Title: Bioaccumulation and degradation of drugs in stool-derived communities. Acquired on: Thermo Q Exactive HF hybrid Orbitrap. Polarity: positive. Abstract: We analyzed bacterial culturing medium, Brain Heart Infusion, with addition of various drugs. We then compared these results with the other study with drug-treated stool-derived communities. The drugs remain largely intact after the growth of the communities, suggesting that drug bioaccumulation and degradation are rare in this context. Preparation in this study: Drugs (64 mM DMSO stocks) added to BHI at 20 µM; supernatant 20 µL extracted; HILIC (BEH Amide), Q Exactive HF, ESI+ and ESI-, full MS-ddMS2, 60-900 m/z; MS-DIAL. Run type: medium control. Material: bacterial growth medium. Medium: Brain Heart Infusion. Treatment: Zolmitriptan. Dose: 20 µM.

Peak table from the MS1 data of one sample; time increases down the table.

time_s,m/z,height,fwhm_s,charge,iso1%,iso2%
124,101.0712,7.1e5,8,-,-,-
124,158.0812,6.3e5,7,-,-,-
124,228.0978,5.4e5,3,-,-,-
124,392.1818,5.0e5,3,-,-,-
124,243.0799,4.1e5,3,-,-,-
124,435.2602,4.1e5,4,-,-,-
124,208.1081,4.0e5,2,-,-,-
124,301.2485,3.7e5,2,-,-,-
124,211.1441,2.7e6,2,-,-,-
124,140.0706,2.7e6,2,1,9,-
124,131.1180,2.1e6,4,-,-,-
124,174.1237,1.4e6,2,-,-,-
124,151.0866,1.1e6,2,-,-,-
124,324.1454,5.9e5,2,-,-,-
124,684.3713,5.7e5,2,-,-,-
124,273.1444,5.2e5,3,-,-,-
124,678.4186,5.1e5,2,1,39,-
124,157.0972,4.1e5,3,-,-,-
124,189.1233,3.6e5,2,-,-,-
124,635.3289,3.6e5,2,-,-,-
124,252.1092,3.6e5,2,-,-,-
124,316.1867,3.5e5,4,-,-,-
124,296.1969,3.4e5,5,-,-,-
124,126.0914,3.4e5,2,-,-,-
125,171.1128,3.1e6,2,-,-,-
125,113.0712,1.7e6,2,-,-,-
125,155.1179,1.2e6,2,-,-,-
125,106.0865,1.1e6,2,-,-,-
125,282.1924,1.1e6,2,-,-,-
125,239.0848,1.0e6,3,-,-,-
125,414.2236,7.7e5,2,-,-,-
125,359.2079,7.6e5,2,-,-,-
125,185.1285,7.3e5,3,-,-,-
125,154.1088,5.2e5,2,-,-,-
125,377.1456,2.3e6,2,1,21,-
125,60.0643,1.8e6,10,-,-,-
125,210.1126,1.5e6,3,-,-,-
125,172.0968,1.1e6,2,-,-,-
125,415.2915,8.7e5,4,1,19,-
125,270.2176,8.3e5,2,-,-,-
125,238.1186,8.2e5,2,-,-,-
125,143.1179,8.2e5,3,-,-,-
125,337.2234,7.0e5,4,-,-,-
125,532.3134,6.3e5,2,-,-,-
125,172.1079,5.3e5,3,-,-,-
125,708.4293,5.2e5,2,1,46,-
125,285.1551,4.5e5,2,-,-,-
125,150.0662,3.9e5,2,-,-,-
125,314.0917,4.0e6,2,1,12,-
125,273.1268,2.5e6,2,1,12,-
125,319.1654,1.2e6,3,1,19,-
125,388.2919,1.2e6,4,1,20,-
125,447.2605,6.6e5,8,1,20,-
125,355.1867,4.9e5,5,-,-,-
125,304.2020,4.2e5,2,-,-,-
125,539.2537,3.8e5,2,-,-,-
126,176.1281,1.1e6,2,-,-,-
126,252.1820,9.8e5,3,-,-,-
126,218.1388,5.2e5,3,-,-,-
126,280.1658,4.4e5,2,-,-,-
126,643.3815,4.4e5,2,-,-,-
126,205.0971,4.0e5,2,-,-,-
126,199.1441,1.1e6,5,-,-,-
126,159.1128,1.0e6,3,-,-,-
126,147.0764,7.2e5,3,-,-,-
126,301.2233,5.9e5,3,-,-,-
126,226.1547,4.9e5,2,-,-,-
127,241.1547,4.6e6,3,1,13,-
127,269.0882,4.2e6,3,1,12,-
127,132.1132,4.0e6,2,-,-,-
127,485.3449,3.2e6,3,1,21,-
127,215.1391,1.2e6,2,-,-,-
127,739.4137,9.9e5,2,-,-,-
127,213.0871,9.1e5,6,-,-,-
127,673.3192,8.6e5,4,-,-,-
127,82.0530,8.2e5,2,-,-,-
127,465.2476,5.8e5,2,-,-,-
127,134.1177,5.6e5,3,-,-,-
127,154.0976,4.8e5,3,-,-,-
127,214.1549,4.0e5,3,-,-,-
127,215.0851,3.9e5,4,-,-,-
127,407.2388,3.2e6,4,-,-,-
127,110.0715,3.0e6,2,-,-,-
127,503.1999,2.0e6,2,1,35,-
127,564.3508,1.9e6,2,1,42,-
127,256.2020,1.6e6,2,-,-,-
127,271.1649,1.4e6,2,-,-,-
127,443.2500,1.3e6,2,1,33,-
127,576.3506,1.3e6,2,-,-,-
127,449.2740,8.1e5,3,-,-,-
127,247.1289,7.3e5,4,-,-,-
127,89.0601,5.5e5,18,-,-,-
127,205.1085,4.4e5,2,-,-,-
127,249.1601,4.4e5,6,-,-,-
127,327.1413,3.9e5,2,-,-,-
127,238.1915,3.1e6,2,1,15,-
127,329.2267,1.8e6,6,-,-,-
127,562.3352,1.7e6,2,1,30,-
127,150.0775,1.2e6,2,-,-,-
127,282.1925,1.2e6,2,-,-,-
127,287.1713,9.4e5,2,-,-,-
127,790.4132,7.2e5,7,-,-,-
127,69.7046,6.3e5,4,-,-,-
127,202.1227,5.4e5,26,-,-,-
127,482.2973,5.4e5,2,-,-,-
127,394.2339,5.4e5,3,-,-,-
127,217.1080,5.3e5,3,-,-,-
127,226.1183,4.8e5,3,-,-,-
127,385.2083,4.5e5,14,-,-,-
128,169.0972,2.5e6,3,-,-,-
128,231.1165,2.5e6,9,-,-,-
128,344.1819,1.8e6,2,-,-,-
128,234.1121,1.5e6,2,-,-,-
128,649.3323,1.1e6,4,1,54,-
128,314.1789,9.5e5,3,-,-,-
128,694.4141,8.5e5,2,-,-,-
128,544.3139,7.8e5,2,-,-,-
128,431.2322,7.7e5,5,-,-,-
128,350.2074,6.6e5,3,-,-,-
128,69.7058,4.9e5,3,-,-,-
128,387.2603,4.3e5,3,-,-,-
128,685.3671,3.7e5,2,-,-,-
128,357.2285,4.1e6,2,1,25,-
128,140.0898,3.6e6,2,-,-,-
128,195.1606,3.3e6,2,1,13,-
128,83.0496,2.7e6,2,-,-,-
128,60.0450,2.4e6,8,-,-,-
128,207.1130,1.4e6,3,-,-,-
128,320.1606,1.0e6,2,-,-,-
128,67.5474,7.6e5,2,-,-,-
128,233.1033,7.3e5,2,-,-,-
128,137.0711,7.2e5,2,-,-,-
128,271.1893,7.0e5,2,-,-,-
128,159.0917,5.2e5,2,-,-,-
128,67.5485,5.0e5,2,-,-,-
128,364.2232,4.8e5,2,-,-,-
129,304.1769,3.9e6,2,-,-,-
129,324.1457,3.2e6,2,-,-,-
129,224.1758,2.4e6,2,-,-,-
129,297.1268,2.4e6,2,-,-,-
129,528.2489,1.4e6,2,-,-,-
129,396.2243,4.8e5,2,-,-,-
129,114.0664,9.2e5,6,-,-,-
129,118.0977,6.4e5,2,-,-,-
129,754.4498,6.0e5,2,-,-,-
129,269.1499,3.4e5,2,-,-,-
130,304.1657,1.9e6,3,-,-,-
130,183.1128,1.7e6,3,-,-,-
130,294.1675,1.3e6,2,-,-,-
130,335.0437,1.1e6,5,-,-,-
130,202.1550,8.9e5,3,-,-,-
130,346.1612,7.3e5,2,-,-,-
130,680.3976,6.6e5,3,-,-,-
130,273.2177,4.6e5,2,-,-,-
130,157.1337,3.6e5,3,-,-,-
130,238.1275,3.5e5,2,-,-,-
130,414.1873,3.3e5,2,-,-,-
130,195.1129,4.6e6,6,1,13,-
130,725.3986,3.4e6,2,1,43,-
130,524.3445,3.4e6,3,1,30,-
130,293.1721,2.8e6,2,-,-,-
130,257.1009,2.2e6,2,-,-,-
130,235.1818,2.2e6,3,-,-,-
130,110.0715,2.2e6,2,-,-,-
130,229.1549,1.7e6,4,-,-,-
130,76.0762,1.2e6,3,-,-,-
130,117.1025,1.2e6,2,-,-,-
130,549.3403,1.1e6,2,-,-,-
130,673.4027,1.0e6,1,-,-,-
130,479.2865,9.8e5,2,-,-,-
130,550.3352,9.5e5,2,-,-,-
130,214.1072,8.9e5,3,-,-,-
130,513.2683,8.8e5,2,-,-,-
130,413.2757,7.6e5,5,-,-,-
130,273.0748,7.5e5,3,-,-,-
130,207.1239,7.1e5,5,-,-,-
130,386.2762,6.0e5,5,-,-,-
130,271.1401,5.7e5,3,-,-,-
130,253.1185,5.6e5,4,-,-,-
130,497.3450,5.2e5,2,-,-,-
130,507.2090,4.6e5,5,-,-,-
130,582.3971,4.4e5,2,-,-,-
130,473.2764,4.3e5,4,-,-,-
130,546.3269,3.9e5,2,-,-,-
130,170.0812,3.5e5,4,-,-,-
130,235.0527,3.4e6,3,-,-,-
130,235.1889,1.7e6,3,-,-,-
130,581.3662,1.6e6,2,1,32,-
130,173.1285,1.5e6,3,-,-,-
130,399.2598,1.3e6,5,-,-,-
130,158.0966,1.1e6,2,-,-,-
130,433.2447,1.1e6,3,-,-,-
130,374.2762,1.1e6,2,-,-,-
130,657.3974,1.0e6,3,1,44,-
130,792.4406,5.7e5,2,-,-,-
130,498.3290,5.2e5,3,-,-,-
130,253.1543,4.8e5,7,-,-,-
130,758.4563,4.6e5,2,-,-,-
130,791.4163,4.5e5,5,-,-,-
130,171.1129,4.3e5,7,-,-,-
130,210.1236,4.0e5,3,-,-,-
130,122.8198,3.5e5,2,-,-,-
131,316.2232,4.7e6,4,1,21,-
131,631.3199,2.8e6,2,1,33,-
131,386.1684,2.6e6,2,-,-,-
131,282.1564,1.3e6,3,-,-,-
131,126.0664,1.0e6,3,-,-,-
131,602.3663,9.2e5,3,1,32,-
131,422.2396,8.2e5,3,-,-,-
131,732.4660,6.0e5,2,-,-,-
131,616.3818,5.2e5,2,-,-,-
131,401.2761,4.8e5,3,-,-,-
131,445.3023,4.1e5,7,-,-,-
131,220.1083,4.0e5,5,-,-,-
131,255.1338,3.5e5,5,-,-,-
131,393.2358,3.6e6,2,-,-,-
131,276.1708,3.5e6,2,-,-,-
131,221.1034,2.6e6,2,-,-,-
131,638.3874,1.9e6,2,-,-,-
131,326.1710,1.1e6,7,-,-,-
131,305.1499,1.0e6,2,-,-,-
131,225.1598,9.7e5,3,-,-,-
131,115.0866,8.8e5,1,-,-,-
131,315.1916,8.1e5,3,-,-,-
131,289.2236,6.2e5,2,-,-,-
131,419.1902,5.2e5,3,-,-,-
131,519.2929,4.6e5,2,-,-,-
131,60.5460,4.6e5,3,-,-,-
131,314.1486,4.3e5,7,-,-,-
131,60.5469,3.7e5,3,-,-,-
131,243.1834,3.5e5,3,-,-,-
132,455.2617,4.0e6,2,1,24,-
132,207.0878,3.7e6,2,-,-,-
132,229.0641,2.6e6,3,-,-,-
132,303.1062,2.5e6,2,-,-,-
132,360.1949,2.5e6,8,1,18,-
132,461.3336,1.6e6,2,-,-,-
132,548.2580,1.3e6,2,-,-,-
132,210.1601,1.2e6,2,-,-,-
132,259.1654,9.5e5,2,-,-,-
132,618.3611,7.6e5,2,-,-,-
132,321.1448,6.6e5,2,-,-,-
132,414.2347,6.4e5,2,-,-,-
132,181.0720,6.3e5,2,-,-,-
132,240.1231,6.3e5,2,-,-,-
132,399.2731,5.7e5,2,-,-,-
132,349.1758,5.3e5,2,-,-,-
132,228.0689,5.1e5,2,-,-,-
132,379.1975,5.0e5,3,-,-,-
132,477.2711,4.7e5,7,-,-,-
132,339.1663,4.5e5,3,-,-,-
132,99.3027,4.3e5,2,-,-,-
132,436.2194,4.2e5,2,-,-,-
132,724.4015,4.0e5,3,-,-,-
132,213.1234,4.1e6,3,1,12,-
132,115.0868,3.2e6,2,-,-,-
132,185.1285,2.1e6,3,-,-,-
132,376.1603,2.0e6,2,1,18,-
132,153.0541,2.0e6,2,-,-,-
132,258.1086,1.4e6,2,-,-,-
132,268.1041,1.3e6,2,-,-,-
132,88.0761,1.3e6,3,-,-,-
132,271.1651,1.2e6,2,-,-,-
132,378.1658,1.2e6,2,-,-,-
132,181.0972,1.1e6,4,-,-,-
132,236.1758,1.1e6,2,-,-,-
132,346.2339,1.0e6,3,-,-,-
132,225.0870,9.8e5,2,-,-,-
132,547.2976,9.5e5,3,-,-,-
132,355.1613,9.2e5,2,-,-,-
132,428.2506,9.0e5,2,-,-,-
132,302.1710,8.8e5,3,-,-,-
132,358.2085,8.5e5,2,-,-,-
132,441.2233,8.1e5,4,-,-,-
132,172.9564,7.4e5,3,-,-,-
132,182.0812,6.7e5,4,-,-,-
132,241.1547,6.7e5,3,-,-,-
132,259.1289,6.6e5,3,-,-,-
132,210.1110,6.6e5,3,-,-,-
132,351.2021,6.2e5,2,-,-,-
132,217.1547,6.1e5,5,-,-,-
132,99.3006,6.0e5,2,-,-,-
132,350.2076,5.4e5,3,-,-,-
132,415.2190,4.9e5,3,-,-,-
132,145.1336,4.9e5,2,-,-,-
132,236.0588,4.7e5,3,-,-,-
132,62.0357,4.3e5,3,-,-,-
132,720.3813,3.9e5,2,-,-,-
132,314.2077,3.8e5,2,-,-,-
132,228.1345,3.4e5,2,-,-,-
132,394.1765,3.4e5,2,-,-,-
132,251.1140,3.4e6,2,1,9,-
132,404.1330,2.3e6,2,-,-,-
132,358.1428,1.9e6,4,1,16,-
132,239.1391,1.7e6,3,-,-,-
132,604.3454,1.7e6,3,1,27,-
132,240.1706,1.3e6,2,-,-,-
132,209.1286,1.3e6,3,-,-,-
132,335.1458,1.1e6,2,-,-,-
132,140.0818,1.0e6,2,-,-,-
132,258.1337,8.1e5,3,-,-,-
132,232.1677,7.7e5,4,-,-,-
132,185.0921,7.6e5,2,-,-,-
132,232.1291,6.2e5,3,-,-,-
132,150.0584,5.8e5,6,-,-,-
132,250.1187,4.4e5,3,-,-,-
132,183.0766,4.1e5,3,-,-,-
132,273.1559,3.6e5,2,-,-,-
132,243.1340,3.4e5,7,-,-,-
133,689.4349,2.1e6,3,1,43,-
133,235.0748,1.7e6,3,-,-,-
133,317.1820,1.1e6,3,-,-,-
133,429.2347,8.0e5,3,-,-,-
133,484.3132,7.9e5,3,-,-,-
133,217.1182,7.3e5,5,-,-,-
133,123.0555,5.2e5,3,-,-,-
133,279.6682,4.9e5,3,-,-,-
133,199.1079,4.5e5,6,-,-,-
133,132.5721,3.7e5,2,-,-,-
133,318.1660,3.7e5,3,-,-,-
133,344.1817,2.5e6,2,1,16,-
133,345.2211,1.4e6,3,2,36,-
133,225.1235,1.3e6,4,-,-,-
133,203.1293,1.0e6,2,-,-,-
133,193.0972,6.9e5,3,-,-,-
133,291.1340,4.6e5,2,-,-,-
134,338.1822,2.1e6,2,1,14,-
134,233.1034,1.7e6,2,-,-,-
134,419.2321,1.7e6,2,1,20,-
134,162.0761,6.1e5,3,-,-,-
134,303.2109,5.2e5,5,-,-,-
134,559.3469,4.7e5,1,-,-,-
134,653.3393,4.2e5,3,-,-,-
134,272.1239,4.0e5,2,-,-,-
134,136.0758,3.4e5,6,-,-,-
134,711.0702,2.6e6,2,1,9,108
134,709.0730,1.4e6,2,-,-,-
134,279.0980,1.1e6,3,-,-,-
134,474.2351,7.9e5,2,1,35,-
134,719.0580,6.6e5,2,-,-,-
134,228.1231,6.3e5,2,-,-,-
135,132.0656,2.7e6,2,-,-,-
135,343.1878,2.7e6,2,1,14,-
135,63.5394,2.5e6,2,-,-,-
135,715.0644,2.2e6,2,1,11,63
135,146.0812,1.5e6,3,-,-,-
135,329.1498,1.2e6,2,-,-,-
135,226.1186,5.3e5,2,-,-,-
135,334.1397,5.3e5,3,-,-,-
135,338.0502,4.9e5,2,-,-,-
135,340.0475,3.7e5,2,-,-,-
135,707.0763,3.3e5,2,-,-,-
135,202.0823,2.5e6,2,-,-,-
135,247.1079,2.1e6,2,-,-,-
135,185.0557,1.0e6,2,-,-,-
135,229.0833,7.7e5,2,-,-,-
135,332.1273,7.6e5,2,-,-,-
135,213.0868,6.2e5,2,-,-,-
135,288.1349,4.1e5,2,-,-,-
135,160.1081,2.4e6,3,-,-,-
135,157.1084,1.4e6,3,-,-,-
135,375.1911,1.3e6,2,-,-,-
135,336.1920,1.3e6,3,-,-,-
135,84.9116,1.3e6,3,-,-,-
135,490.2763,1.1e6,4,-,-,-
135,257.1497,5.8e5,5,-,-,-
135,130.0500,4.9e5,4,-,-,-
135,261.1273,3.8e5,2,-,-,-
135,496.2761,3.7e5,3,-,-,-
136,279.1374,4.7e6,2,1,9,-
136,273.1918,2.4e6,2,-,-,-
136,159.1240,1.4e6,2,-,-,-
136,235.1438,1.1e6,2,-,-,-
136,253.0296,9.0e5,2,-,-,-
136,213.1597,7.4e5,2,-,-,-
136,371.1928,7.0e5,3,-,-,-
136,86.9090,6.3e5,2,-,-,-
136,180.1019,6.1e5,2,-,-,-
136,249.1236,5.9e5,1,-,-,-
136,179.0814,5.8e5,1,-,-,-
136,427.2073,5.5e5,3,-,-,-
136,167.1178,4.9e5,1,-,-,-
136,237.1344,4.9e5,2,-,-,-
136,375.2029,4.3e5,2,-,-,-
136,229.0642,4.1e6,2,-,-,-
136,141.1022,3.9e6,2,-,-,-
136,227.1390,3.6e6,2,-,-,-
136,216.0979,2.8e6,4,-,-,-
136,196.0968,2.1e6,2,1,17,-
136,210.1006,1.7e6,2,-,-,-
136,287.1715,1.5e6,3,-,-,-
136,63.7903,1.3e6,1,-,-,-
136,199.0715,1.1e6,4,-,-,-
136,417.2165,5.9e5,4,-,-,-
136,201.1236,5.2e5,2,-,-,-
136,110.0716,5.0e5,1,-,-,-
136,712.4141,5.0e5,3,-,-,-
136,698.3873,4.8e5,2,-,-,-
137,260.1428,4.4e6,2,-,-,-
137,84.0812,3.1e6,2,-,-,-
